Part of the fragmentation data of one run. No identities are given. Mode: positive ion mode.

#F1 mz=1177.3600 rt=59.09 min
above 70% of base peak	431.1645 355.1084 1114.3690
30-70%	357.1152 429.1696 505.1620 430.1662 282.0410 356.2039 281.1149 446.1483 504.1497
10-30%	342.0540 1113.5043

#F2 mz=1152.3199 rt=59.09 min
above 70% of base peak	378.4603 953.2957 1068.1335 423.2830 208.0201 659.5318 368.4479 596.8232 574.3929 308.9517 207.0347 343.6788 596.6865 571.9948

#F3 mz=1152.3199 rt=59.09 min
above 70% of base peak	1117.2778
30-70%	1116.5631
10-30%	357.1296 431.1846 433.1928 432.1806
below 10%	430.2145 1115.5231 1101.2836 359.0863 358.1840 356.1120 281.1310 355.1502

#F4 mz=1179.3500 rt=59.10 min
above 70% of base peak	1116.2249 431.1570 355.1920
30-70%	356.0824 429.1268 506.1804 358.1302 432.0958 281.0466 430.1918 447.2287
10-30%	357.0576 343.0875 374.1188

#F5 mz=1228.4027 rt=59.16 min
above 70% of base peak	926.6483 1193.1938
30-70%	781.6222 746.6261 627.5830 1078.6215 1148.3259 483.3501 1142.0936 1220.2637 1209.9630 602.5395 1140.2251 629.5810

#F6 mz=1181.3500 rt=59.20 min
above 70% of base peak	431.2169 1118.3003
30-70%	433.0533 359.1743 355.1305 449.1727 284.0155 506.1909 432.1757 357.1435
10-30%	358.0598 447.9337 267.1827 356.1906

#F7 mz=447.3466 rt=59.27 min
above 70% of base peak	289.0547
30-70%	141.0508 307.1397
10-30%	431.0529 99.0605
below 10%	148.9456

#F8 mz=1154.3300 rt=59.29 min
above 70% of base peak	1154.3361
below 10%	1119.3615

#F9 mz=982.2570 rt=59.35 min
above 70% of base peak	355.0314 371.0177 445.1433
30-70%	429.0427 280.9887 340.9886 266.9303
10-30%	519.1700 964.1422 503.1976 965.1077 248.9825
below 10%	430.0679 505.0754

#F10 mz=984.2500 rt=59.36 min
above 70% of base peak	371.1069 355.1788 281.0652
30-70%	373.1519 341.0748 445.1794 429.2042 356.1364 282.9148 342.0291 357.0194 447.1839 446.1923 372.1569

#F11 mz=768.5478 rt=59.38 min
above 70% of base peak	627.5812
30-70%	709.5757
10-30%	725.5530
below 10%	708.9368 628.2848 184.0121

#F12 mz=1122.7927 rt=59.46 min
above 70% of base peak	1104.8362
10-30%	618.6593 942.8494
below 10%	960.8335 1079.2394 1105.5056 780.7407 1062.8164 798.9290 946.6628 788.0465 812.7017 854.6676 777.1616

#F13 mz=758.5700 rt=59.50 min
above 70% of base peak	183.9856
30-70%	699.5311 698.5168
10-30%	617.6000
below 10%	281.0197 503.1569 575.5339 697.5874 574.6390 429.1432 740.7308 616.7422 660.6593

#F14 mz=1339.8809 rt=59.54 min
above 70% of base peak	1322.2423
30-70%	958.7236 1304.1566
10-30%	747.4718 433.3107 634.6617 1032.7958 1049.9771 983.8765 1034.0011 971.8782 795.8589 1209.9189 1224.6741

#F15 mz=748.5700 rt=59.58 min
above 70% of base peak	183.9885
30-70%	607.6133 364.2567
10-30%	624.6334 185.0190 385.2687
below 10%	606.7172 730.6361 186.0256 605.6492

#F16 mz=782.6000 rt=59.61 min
above 70% of base peak	184.0734
10-30%	264.2689 390.3091 391.3122 146.9819 389.3055 599.4987 599.5525
below 10%	602.5880 598.5538 723.5707 577.5187 722.5452 393.2962

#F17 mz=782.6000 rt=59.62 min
above 70% of base peak	393.2930 723.5594 602.6450 392.3098
30-70%	722.6096 394.3121 390.3339 641.6348 764.6334 620.6660
10-30%	391.3419 389.3342 184.0064 599.5964

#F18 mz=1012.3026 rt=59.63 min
above 70% of base peak	956.6490
10-30%	963.2719 503.1815 429.1699 994.9651 355.0965 977.2310 280.8928 955.6741
below 10%	900.6597 993.9393 952.9082 341.0715 387.3719

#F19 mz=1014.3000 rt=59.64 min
above 70% of base peak	965.3593
30-70%	281.0665 996.1993 979.4631 429.0527
10-30%	503.2444 430.1715 997.1080 355.1134 935.2031 356.0180 431.1279 504.2887 371.1760

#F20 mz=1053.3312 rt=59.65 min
above 70% of base peak	1034.9692 1035.9324 993.7756 786.0641
30-70%	869.0042 747.7062 871.9070 561.5223 713.2815 1037.2720 1007.8333 510.5948 975.0145 940.9266

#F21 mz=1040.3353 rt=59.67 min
above 70% of base peak	429.0955 503.1183
30-70%	355.1582 281.0608 963.2672
10-30%	341.0748 977.2853 371.1286 445.1213
below 10%	519.1686 1022.9779 961.9961 267.0794 325.0610

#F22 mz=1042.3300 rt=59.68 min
above 70% of base peak	430.1423 503.0681 429.0484 505.0685 965.2349
30-70%	355.1961 504.1642 431.1783 281.1197 356.1703 341.0789
10-30%	357.1328 371.0817 282.1384

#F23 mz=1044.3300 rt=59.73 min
above 70% of base peak	981.4260 505.1906 433.2869 431.1415 967.2657
30-70%	355.1375 430.0450 432.0658 506.2151 504.1478 507.2204 343.0013 429.1473
10-30%	356.1201

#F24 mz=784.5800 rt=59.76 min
above 70% of base peak	725.5543
10-30%	601.5680 724.8721
below 10%	726.3818 643.6738

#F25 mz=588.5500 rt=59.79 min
above 70% of base peak	262.2534
10-30%	280.2637 250.2527
below 10%	100.1126 517.7746 402.0701 123.1183

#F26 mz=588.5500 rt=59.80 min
above 70% of base peak	570.6221 553.6047
30-70%	262.2426 571.5474 314.3035 315.3032 313.2684
below 10%	558.7036 280.3251 552.7302 507.2700 543.6893 250.2583

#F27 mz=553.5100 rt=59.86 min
above 70% of base peak	239.1836 240.1731
10-30%	241.1472 123.0895 137.0532
below 10%	221.1962 222.1646 151.0919 138.0795 165.1087 124.0797 125.1606 139.0978 152.1545

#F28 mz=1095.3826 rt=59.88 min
above 70% of base peak	1079.1014
30-70%	1078.2083 812.2239 587.4378 707.8042 498.2637 787.2039
10-30%	807.9678 1025.0311 363.2478 781.8954 954.6089 964.6130 1059.0382

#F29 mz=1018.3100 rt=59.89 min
above 70% of base peak	969.4348

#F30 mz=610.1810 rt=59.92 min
above 70% of base peak	355.0703
30-70%	285.0099
10-30%	221.0845 299.0621 149.0450 283.2637 281.0515 239.0951 400.9850 415.0371
below 10%	418.9960 344.9769 266.9991 167.0555

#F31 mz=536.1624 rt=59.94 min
above 70% of base peak	299.0621 281.0515
30-70%	149.0450 415.0371
10-30%	344.9769 359.0290 167.0556 221.0845 223.0638
below 10%	341.0178 326.9661 239.0952 225.0434 147.0658

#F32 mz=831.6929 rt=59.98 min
above 70% of base peak	183.9906
30-70%	446.3495 447.3625
10-30%	813.7339
below 10%	386.2966 385.2868 772.6292 771.6096 690.6937 812.6936 831.7029 787.6671 788.6757

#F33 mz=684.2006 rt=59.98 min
above 70% of base peak	359.0298
30-70%	341.0190 149.0453 225.0435 285.0106 221.0851
10-30%	355.0714 299.0628 239.0957 360.0302 281.0522 400.9861 167.0559 342.0197

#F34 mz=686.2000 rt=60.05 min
above 70% of base peak	361.0263 431.0875 359.0288 357.0683
30-70%	355.0702 341.0180 343.0161 221.0845 360.0295 149.0450 429.0891 225.0431 356.0711
10-30%	430.0900

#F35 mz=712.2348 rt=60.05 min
above 70% of base peak	266.2843
30-70%	294.3155
below 10%	193.9804 364.1841 161.0790 390.0195 639.4892 295.8405 284.6899 580.4456

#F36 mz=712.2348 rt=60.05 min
above 70% of base peak	294.3447 266.2749 429.1631
30-70%	667.5374
10-30%	593.2471 666.6191 355.1068 587.6851 420.3692 694.6676
below 10%	445.4252 295.1614 613.5507 565.7051

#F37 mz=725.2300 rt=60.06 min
above 70% of base peak	601.5634
10-30%	364.2990 365.2659 600.6539 681.5592 666.6450 707.5693 361.2590 682.5604 579.6680
below 10%	362.2805 624.4896 680.5234 679.7617

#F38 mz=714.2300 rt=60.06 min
above 70% of base peak	283.2983 266.3283
30-70%	309.3047 431.0816 697.6553 294.3013
10-30%	696.5411 695.9032 429.2271 440.4855 657.6687 191.0830 540.4032 194.9456

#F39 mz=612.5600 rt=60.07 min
above 70% of base peak	595.5113 577.5607 313.2656
30-70%	339.2870
10-30%	357.0739
below 10%	356.0581 596.1446 355.0556

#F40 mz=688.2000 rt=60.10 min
above 70% of base peak	361.0263
30-70%	343.0159 357.0680 363.0239 362.0266 149.0450 360.0295 359.0328 221.0843
10-30%	225.0434 227.0393 223.0806 431.0872 345.0135

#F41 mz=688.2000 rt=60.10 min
above 70% of base peak	431.0841 433.0772
30-70%	432.0731
10-30%	430.1194 357.0549 343.0104 429.1235
below 10%	359.0585 358.0555 345.0141 344.0186 355.0642 341.0678 671.4868

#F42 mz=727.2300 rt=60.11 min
above 70% of base peak	683.5288
30-70%	684.6248 602.6592 629.6237 603.6635
10-30%	586.7260 364.3352 708.8156 453.4042 709.7487 414.3421 580.6605 607.6948 668.5204

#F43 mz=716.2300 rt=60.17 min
above 70% of base peak	378.3435 698.6869 575.6226
30-70%	183.9967 364.3360
10-30%	284.2982 339.3892 697.8394 353.4159 310.3264 592.7241 653.3781
below 10%	309.3586 596.9412

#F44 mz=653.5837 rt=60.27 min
above 70% of base peak	356.2783 380.2982 355.2837 576.5729
30-70%	548.5212 379.2673 408.3320
10-30%	635.6002 407.3265 636.6227 264.1840 263.1796 341.2785
below 10%	608.5209

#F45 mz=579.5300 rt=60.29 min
above 70% of base peak	266.2455 265.2583
30-70%	240.1920 239.2090 267.2397
10-30%	248.2614 322.2993 314.2834 247.2343 135.0446 505.5138 241.1896 321.2870 323.3172

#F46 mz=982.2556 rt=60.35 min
above 70% of base peak	433.2332 355.0712
30-70%	359.0280
10-30%	299.0606 285.0102 281.0515 434.2421 370.2174 838.4436 293.7705 229.1863 170.8628 136.1006 91.9446

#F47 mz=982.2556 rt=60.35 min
above 70% of base peak	371.0689 355.0284 445.0633
30-70%	429.0520 433.1684 280.9452 340.9900
10-30%	266.9413 519.1957 503.2089 324.9722 963.9647 431.2971
below 10%	249.0228

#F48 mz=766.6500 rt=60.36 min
above 70% of base peak	264.2690
10-30%	252.2689 282.2796
below 10%	184.0734 588.6085 340.3580

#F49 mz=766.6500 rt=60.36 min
above 70% of base peak	586.6654
30-70%	264.3031
10-30%	604.6650 588.6681
below 10%	574.6929 587.3731 340.3881

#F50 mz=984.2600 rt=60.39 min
above 70% of base peak	355.0490 371.0775
30-70%	281.0342 429.1990 445.1508 340.9956 373.0854 372.0977 357.1032 356.0286 447.1222 266.9617 521.2188 446.1058

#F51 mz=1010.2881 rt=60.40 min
above 70% of base peak	728.6385 355.0863 991.9496
30-70%	371.1498 445.1855 429.1735 727.6320 280.9845
10-30%	266.9119 434.4878 519.1912 403.3193 341.0841 595.2346

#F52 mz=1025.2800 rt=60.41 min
above 70% of base peak	849.9645 991.8595 895.8707 1007.9779
30-70%	983.8643 689.5234 945.1259 660.5153 898.7014 614.8546 841.0089 966.1246 707.7170 616.5546

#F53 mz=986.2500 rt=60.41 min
above 70% of base peak	447.2201 373.1305 448.1813 446.1841 357.1052
30-70%	372.1528 283.0625 356.1281 431.0577 371.0582 282.0538 268.9832 343.1180 281.1459

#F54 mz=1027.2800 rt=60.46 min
above 70% of base peak	1009.7173
30-70%	745.5647
10-30%	292.7326 869.7747 714.7142 450.3432 964.6238 878.1322 695.4407 1009.0464 221.0812 968.8168 853.9419 449.1060

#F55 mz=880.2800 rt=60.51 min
above 70% of base peak	237.0794
10-30%	238.0798 239.0759
below 10%	311.0981 163.0605 223.0643 313.0957 312.0999

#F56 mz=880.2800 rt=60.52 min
above 70% of base peak	831.2369
10-30%	237.0136 830.3674
below 10%	238.0067 238.9842 609.2474

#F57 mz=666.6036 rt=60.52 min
above 70% of base peak	311.2949
30-70%	184.0739
10-30%	341.3018 459.4172 498.2691 310.2809 557.4788 159.8807 540.4288 604.1111 442.2615 100.1126 118.0992 607.3063

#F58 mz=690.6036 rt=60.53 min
above 70% of base peak	341.2865 690.6086 672.6149 645.6671
30-70%	433.1805 549.5503 673.6299 434.1641 627.6550 671.8115 184.0842 435.1541 432.2408
10-30%	431.2137

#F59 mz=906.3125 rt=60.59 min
above 70% of base peak	829.3948 429.0447
30-70%	888.6990 355.0753 824.6554 887.7826 845.6727
10-30%	846.6819 504.4131 828.4072 506.3473 562.3952 341.0940 281.0824

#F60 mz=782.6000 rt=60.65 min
above 70% of base peak	641.6586
10-30%	421.3564 723.5775 420.3666 393.3196 422.3459
below 10%	764.6487 392.3223 390.3346 394.3059 722.6259 362.2950 184.0383 391.4343

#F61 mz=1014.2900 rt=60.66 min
above 70% of base peak	996.4546
30-70%	596.1932 522.1219 267.0583 725.3977 965.2378 445.1776 784.6306
10-30%	357.1994 749.7992 982.5217 997.2699 224.8588 868.8177

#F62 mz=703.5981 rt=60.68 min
above 70% of base peak	184.0733
10-30%	339.2899 340.2928
below 10%	314.2790 125.0002

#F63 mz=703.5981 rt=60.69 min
above 70% of base peak	364.3051 184.0392 365.2720
30-70%	685.7079 340.2898
10-30%	339.2703 391.3827 390.3809
below 10%	643.6436 686.6318 314.3341 562.6191 605.5015 393.4362

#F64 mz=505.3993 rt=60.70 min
above 70% of base peak	487.4401
30-70%	460.2971 283.0280
10-30%	341.3297 282.0455 489.2413 445.2645 281.0983 343.0743 447.3665 469.4286 417.1794 488.4299 459.3603

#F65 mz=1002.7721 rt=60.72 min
above 70% of base peak	984.8997
30-70%	1002.7750
10-30%	940.0210 770.7289 605.5157 943.0271 762.6603 589.5800 922.0916 401.0436 747.6187 885.4395 929.5397 796.7703

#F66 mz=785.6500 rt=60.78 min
above 70% of base peak	726.5483
30-70%	184.0155 725.5674
10-30%	767.6509 602.5453
below 10%	644.7284 601.5592 727.5957

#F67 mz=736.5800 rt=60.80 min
above 70% of base peak	183.9850
10-30%	184.9845 612.6436 185.9657

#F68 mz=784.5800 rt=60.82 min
above 70% of base peak	725.5531
10-30%	601.5540 643.6474 724.8566
below 10%	726.2843 183.9966 766.6891 642.6790 599.5472

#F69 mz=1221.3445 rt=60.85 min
above 70% of base peak	1187.3064
30-70%	1186.3723
10-30%	429.1312 505.1771
below 10%	504.2791 341.0356 357.1484 1188.1978 431.0501 267.1136 1170.7229 355.1160 1204.1436 1203.3810

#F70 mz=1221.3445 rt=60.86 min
above 70% of base peak	1186.3940
30-70%	355.0597
10-30%	429.0942 1185.6965
below 10%	884.7406 1183.7617 503.3263 430.2149 1091.4127 371.1808 248.9210 504.1883 341.9988 565.6445

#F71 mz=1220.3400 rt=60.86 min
above 70% of base peak	1185.3475
10-30%	429.1010 1168.8850 341.0942
below 10%	685.2769 929.9982 604.3204 251.1422 1202.3790 629.5942 445.2116 1090.1129 281.7812

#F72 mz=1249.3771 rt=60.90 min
above 70% of base peak	429.8925 1186.3021 355.0948
30-70%	503.1483 341.0314 356.1141
10-30%	446.1572 847.6373 957.8115 281.0646 324.9106 445.1377 1185.3768 371.2203

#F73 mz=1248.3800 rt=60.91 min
above 70% of base peak	429.1645
30-70%	503.1362 340.9578 1185.3848 355.1280
10-30%	281.1067 325.3019 371.1266 264.8365
below 10%	267.0386 445.1711 1230.0862 814.2720 752.6750

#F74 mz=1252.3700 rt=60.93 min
above 70% of base peak	1189.3606 505.1498
30-70%	357.1606 429.0414 355.1646 431.1978
10-30%	356.0624 432.1844 341.0510 342.1191 504.0680 344.9660 433.1467 388.0895

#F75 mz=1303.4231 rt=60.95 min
above 70% of base peak	996.9608
30-70%	997.8704
below 10%	999.7166 1012.1218 1198.7920 1154.9589 1244.9622 665.1854 1241.0740 1180.9674 1159.1650 1243.8856 1286.9570 1287.8077

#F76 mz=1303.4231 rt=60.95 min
above 70% of base peak	996.7386
10-30%	1259.8507
below 10%	772.5764 883.2429 1258.7715 793.9373 1012.8676 1268.5593 1244.0323 997.9812 994.7792 1055.3065 912.8234 1075.9683

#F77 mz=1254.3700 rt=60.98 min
above 70% of base peak	1191.3635
30-70%	342.9959 1194.9908 358.1436 431.1684 508.2526 357.1390
10-30%	281.1475 433.1288 1236.1575 355.3311 417.0006 825.8666 327.1442

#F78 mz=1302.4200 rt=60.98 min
above 70% of base peak	994.9421
30-70%	995.9080
10-30%	1285.3448 923.8892 945.7969 1284.4620 664.4304 810.5184 775.6569 853.7886 1162.7220 1272.6033 1256.7502 1045.0662

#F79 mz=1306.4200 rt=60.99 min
above 70% of base peak	999.0013
10-30%	1014.7898 740.6262 772.0825 623.3568 695.5870 1276.3016 1120.1439 1015.9888 631.4235 1246.1239 837.8596
below 10%	1059.9222 941.0059

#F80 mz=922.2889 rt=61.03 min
above 70% of base peak	904.6825
30-70%	355.1654 837.7415 305.9620 371.0582 863.5154 862.4930 341.0273 445.2460
10-30%	429.3169 811.7008 782.7003 810.6765 903.8730

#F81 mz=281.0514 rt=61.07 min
above 70% of base peak	263.2473 221.1214
10-30%	245.2388 235.1502 207.0968
below 10%	239.1300 123.1554 169.0983 223.1884 217.1498 165.1746 264.3080 262.2649 147.0779

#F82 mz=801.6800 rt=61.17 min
above 70% of base peak	184.0254
30-70%	660.6465
10-30%	783.7638 184.9907
below 10%	742.5444 782.7413 758.6364 741.6011 185.9618 677.7241 757.5226 659.6184

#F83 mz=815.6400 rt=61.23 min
above 70% of base peak	183.9792
10-30%	184.9748 797.7345
below 10%	796.7362 630.6356 186.0145

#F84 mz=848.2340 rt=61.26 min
above 70% of base peak	237.0651
30-70%	788.6803
10-30%	789.6488 371.1096 311.1060 707.6897 355.0844 429.1132 445.1327
below 10%	206.9967 184.0690 385.1398 341.0396 459.1560

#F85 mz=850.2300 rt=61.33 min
above 70% of base peak	237.0793
30-70%	184.0733
10-30%	238.0797 239.0759
below 10%	311.0989 223.0636 185.0770 355.0719 357.0669

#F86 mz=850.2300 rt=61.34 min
above 70% of base peak	237.0420
30-70%	709.6848 239.0403 238.0366
10-30%	184.0187 708.6837 790.6637 311.1068 357.1033
below 10%	447.1563 355.1022 373.1291 207.0212 371.1622

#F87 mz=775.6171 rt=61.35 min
above 70% of base peak	652.6388
30-70%	183.9931
10-30%	635.6265 392.2831
below 10%	385.3218 758.6367 634.6622 653.5364 733.5688 775.6263 184.9460 633.7288

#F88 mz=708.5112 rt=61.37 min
above 70% of base peak	551.3281 495.2661
30-70%	607.3909 184.0733
10-30%	663.4531
below 10%	185.0770 186.0776 439.2064

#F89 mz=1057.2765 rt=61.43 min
above 70% of base peak	355.1305
30-70%	445.1267 372.0657 371.1011 429.0537 446.0681 281.0565 357.2775 447.1309
10-30%	431.1548 356.1591 373.1339 341.0508 267.1070

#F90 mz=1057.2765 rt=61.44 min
above 70% of base peak	355.0330
30-70%	371.1005 341.0250 429.0638 445.1700 356.0530 446.1318 372.0245 430.0976
10-30%	281.0541 266.9877 342.1225 1039.0663 519.2040

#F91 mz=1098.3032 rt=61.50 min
above 70% of base peak	1081.3770
30-70%	1082.1489
10-30%	1040.0581 904.2865 967.4209 1023.9630 587.4261 1040.9502 882.6102 445.2054 908.8645 1037.2826 516.5096 1027.0171

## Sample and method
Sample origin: Mus musculus
Instrument: LTQ Orbitrap Velos
Study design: Mouse lungs were collected after infection with wild-type H7N9 influenza virus, mutant H7N9 viruses or mock inoculum. Lipidomics was measured at 1, 2, 4 and 7 days post infection to follow the host lipid response over time.
Method: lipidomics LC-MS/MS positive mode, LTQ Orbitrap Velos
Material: lung
Time: 4 days
Title: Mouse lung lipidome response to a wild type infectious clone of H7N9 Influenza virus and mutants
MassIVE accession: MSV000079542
